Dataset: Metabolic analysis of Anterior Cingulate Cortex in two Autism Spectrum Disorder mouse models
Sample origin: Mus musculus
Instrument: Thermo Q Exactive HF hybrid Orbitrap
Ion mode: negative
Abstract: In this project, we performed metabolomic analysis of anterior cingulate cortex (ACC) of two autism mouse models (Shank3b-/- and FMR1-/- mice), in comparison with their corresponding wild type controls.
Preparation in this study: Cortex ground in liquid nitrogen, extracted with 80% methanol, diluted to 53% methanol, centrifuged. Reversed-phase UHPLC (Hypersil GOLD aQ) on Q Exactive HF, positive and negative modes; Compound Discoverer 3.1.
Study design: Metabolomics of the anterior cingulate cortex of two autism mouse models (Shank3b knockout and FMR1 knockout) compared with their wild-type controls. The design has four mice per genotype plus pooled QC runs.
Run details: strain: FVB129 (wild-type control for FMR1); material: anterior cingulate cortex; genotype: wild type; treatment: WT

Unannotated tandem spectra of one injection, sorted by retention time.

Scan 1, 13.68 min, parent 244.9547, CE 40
244.9553 [52.1]
143.9258 [9.3]
142.9252 [100.0]
59.0140 [2.5]

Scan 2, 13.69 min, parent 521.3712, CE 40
302.2832 [5.1]
199.1711 [100.0]
184.9326 [3.3]
92.1127 [3.3]

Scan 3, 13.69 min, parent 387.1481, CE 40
387.1502 [71.7]
343.1399 [38.7]
302.2909 [31.6]
295.9122 [10.1]
226.0576 [9.6]
214.2025 [8.7]
200.0637 [9.0]
139.0301 [9.4]
116.9288 [100.0]
70.0965 [9.1]

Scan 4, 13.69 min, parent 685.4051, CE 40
635.5906 [44.5]
483.9321 [43.4]
411.3181 [48.8]
381.1608 [100.0]
302.2964 [68.9]
183.8617 [42.3]
91.0471 [41.7]

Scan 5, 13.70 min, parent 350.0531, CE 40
302.3039 [82.3]
302.2726 [100.0]
250.9049 [59.9]
219.0274 [80.6]
218.0308 [87.0]
162.9469 [55.5]
91.9920 [59.1]
54.9903 [55.6]

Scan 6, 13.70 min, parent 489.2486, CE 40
489.2470 [100.0]
485.6736 [49.0]
289.2121 [49.2]
165.8654 [44.8]
131.0139 [70.9]

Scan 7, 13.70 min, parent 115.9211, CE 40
115.9210 [100.0]
100.9262 [1.1]
99.9261 [40.0]

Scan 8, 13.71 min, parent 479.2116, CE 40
479.2097 [100.0]
431.9052 [28.8]
302.2817 [63.3]
227.2320 [27.5]
116.9286 [32.8]

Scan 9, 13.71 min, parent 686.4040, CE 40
528.7057 [57.4]
460.4985 [57.2]
423.1949 [49.9]
302.3055 [100.0]
302.2750 [71.2]
218.9323 [56.6]
163.8343 [54.7]

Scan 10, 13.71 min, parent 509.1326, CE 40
495.4826 [24.4]
364.9616 [20.7]
302.2899 [100.0]
172.9742 [25.2]
156.9999 [21.6]
116.9290 [89.5]

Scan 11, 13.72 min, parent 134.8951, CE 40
134.8950 [100.0]
99.9261 [5.6]

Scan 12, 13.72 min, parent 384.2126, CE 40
324.1929 [17.8]
240.8370 [6.9]
225.8011 [6.4]
223.8432 [6.6]
189.9190 [7.9]
60.9753 [7.8]
60.0174 [12.2]
59.0140 [100.0]
51.9324 [6.4]

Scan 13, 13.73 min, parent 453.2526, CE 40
302.2928 [72.0]
201.3418 [30.2]
114.3194 [28.7]
103.6567 [25.7]
59.0140 [100.0]
57.7010 [27.4]

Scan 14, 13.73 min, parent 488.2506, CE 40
488.2514 [57.9]
444.2435 [43.0]
420.8296 [43.4]
302.2964 [100.0]
168.9565 [38.1]
131.0143 [49.6]
73.0827 [37.7]
59.8919 [32.6]

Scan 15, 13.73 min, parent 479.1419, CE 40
404.2624 [41.8]
302.2872 [100.0]
116.9287 [47.1]

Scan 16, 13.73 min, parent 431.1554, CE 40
431.1522 [40.9]
343.1405 [32.8]
245.7331 [23.4]
212.1443 [24.2]
160.9366 [100.0]
142.9248 [80.5]
116.9292 [97.0]

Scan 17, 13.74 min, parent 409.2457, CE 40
291.9297 [33.6]
172.9650 [34.2]
99.9258 [52.3]
87.8712 [29.9]
59.0140 [100.0]

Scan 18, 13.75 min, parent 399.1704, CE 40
399.1701 [10.9]
381.1604 [3.4]
172.9583 [7.6]
154.9478 [100.0]

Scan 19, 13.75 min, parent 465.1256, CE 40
465.1241 [100.0]
458.2762 [21.4]
421.1191 [59.9]
368.3306 [21.8]
318.2899 [24.1]
258.2532 [21.6]
251.9231 [23.2]
233.9111 [23.9]
233.1586 [24.4]
198.8478 [23.2]
142.9250 [27.2]
116.9291 [91.1]
97.8647 [28.4]
67.0402 [19.5]

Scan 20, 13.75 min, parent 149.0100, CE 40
149.0100 [100.0]
129.0204 [4.2]
93.0016 [11.0]
74.9911 [21.0]
63.0212 [3.5]

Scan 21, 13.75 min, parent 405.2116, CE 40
405.2127 [64.0]
302.2809 [100.0]
243.7642 [27.0]
154.8061 [29.0]
128.0658 [27.7]
85.9591 [28.3]

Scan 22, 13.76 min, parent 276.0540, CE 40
276.0550 [48.8]
261.8625 [10.5]
258.0429 [23.5]
233.0444 [25.4]
232.0482 [32.5]
145.0295 [40.0]
144.0340 [30.2]
142.9269 [11.8]
131.0142 [100.0]
130.0177 [82.2]
129.8725 [9.3]

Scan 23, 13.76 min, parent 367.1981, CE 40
320.2600 [36.7]
302.2932 [78.2]
172.9659 [55.5]
116.9291 [100.0]

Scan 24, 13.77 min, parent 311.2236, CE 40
311.2206 [68.4]
302.2877 [22.4]
292.2175 [6.8]
230.0249 [8.2]
197.0286 [31.9]
183.0117 [12.2]
59.0140 [100.0]

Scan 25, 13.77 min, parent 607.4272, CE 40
547.4002 [35.4]
533.8983 [12.6]
302.2862 [32.0]
59.0141 [100.0]

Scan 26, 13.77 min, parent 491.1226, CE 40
491.1216 [70.6]
302.2991 [100.0]
234.0069 [31.2]
129.9154 [28.2]
117.8441 [31.8]
108.8862 [31.2]
72.8777 [28.8]

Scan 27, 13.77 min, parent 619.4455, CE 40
378.7544 [58.3]
297.2443 [100.0]
197.1662 [58.9]
124.9369 [63.5]
58.9056 [58.0]

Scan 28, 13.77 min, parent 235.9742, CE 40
235.9735 [4.4]
208.9503 [2.8]
191.9845 [8.3]
60.0174 [2.4]
59.0140 [100.0]

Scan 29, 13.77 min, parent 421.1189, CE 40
421.1177 [100.0]
406.0898 [6.7]
361.3301 [5.9]
302.2980 [18.2]
261.9429 [11.9]
251.9222 [26.6]
237.9078 [6.8]
237.8698 [11.7]
236.8605 [11.6]
234.9196 [10.9]
233.9114 [19.7]
141.9855 [5.0]
99.9263 [13.9]
78.1090 [4.8]

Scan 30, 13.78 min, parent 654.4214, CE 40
654.4250 [100.0]
539.3911 [31.9]
384.7193 [17.6]
302.2945 [38.7]
237.1364 [23.8]
114.0199 [31.1]

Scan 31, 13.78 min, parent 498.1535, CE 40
456.1416 [100.0]
438.1344 [53.8]
414.1352 [22.6]
412.1573 [17.2]
394.1443 [18.1]
382.6743 [13.9]
302.2841 [21.7]
80.9712 [11.2]

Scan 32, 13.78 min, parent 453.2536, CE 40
369.5485 [29.5]
302.2885 [100.0]
208.9806 [38.9]
174.3349 [31.2]
139.5474 [30.9]
107.3773 [31.1]
75.7357 [31.7]
70.3086 [31.9]
68.4130 [31.3]
60.6183 [33.1]
59.1394 [34.0]
59.0138 [98.7]
56.6978 [33.4]

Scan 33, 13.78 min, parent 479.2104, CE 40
479.2114 [100.0]
462.0920 [22.6]
302.2846 [72.2]
274.0947 [24.2]
116.9285 [31.9]
68.0055 [23.3]

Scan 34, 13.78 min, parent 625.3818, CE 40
625.3798 [19.3]
418.1352 [7.1]
381.1597 [100.0]
363.1505 [23.7]
230.7588 [6.5]
101.1413 [6.0]
97.8860 [5.7]
90.0848 [6.5]

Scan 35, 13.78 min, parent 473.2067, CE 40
302.2926 [100.0]
215.9301 [22.3]
113.6425 [21.0]
96.3447 [17.8]
85.1693 [21.5]
81.8072 [21.3]
80.7155 [18.9]

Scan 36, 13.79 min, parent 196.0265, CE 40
176.0206 [70.3]
133.0099 [72.7]
132.0134 [100.0]
131.9533 [30.5]
73.0789 [25.3]
59.0141 [42.2]

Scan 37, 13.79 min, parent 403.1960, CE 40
403.1966 [18.9]
321.1932 [100.0]
303.1820 [29.2]
267.7180 [13.7]
200.9689 [13.6]
172.9534 [15.9]
111.0214 [13.0]
76.9703 [26.8]

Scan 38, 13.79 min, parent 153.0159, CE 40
153.0162 [15.0]
133.0098 [100.0]
106.5907 [5.5]
72.6478 [5.2]
57.0932 [5.3]

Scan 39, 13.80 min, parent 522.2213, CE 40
504.2115 [100.0]
495.1674 [44.5]
302.2951 [55.3]
299.3119 [39.3]

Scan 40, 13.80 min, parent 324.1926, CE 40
324.1931 [100.0]
306.1644 [75.4]
304.1852 [16.5]
302.3173 [13.8]
302.2785 [21.7]
288.1548 [19.2]
251.8927 [10.3]
237.1697 [14.4]
198.1607 [12.1]
184.1277 [11.4]
78.9671 [11.3]
76.9707 [11.7]
58.9195 [10.4]
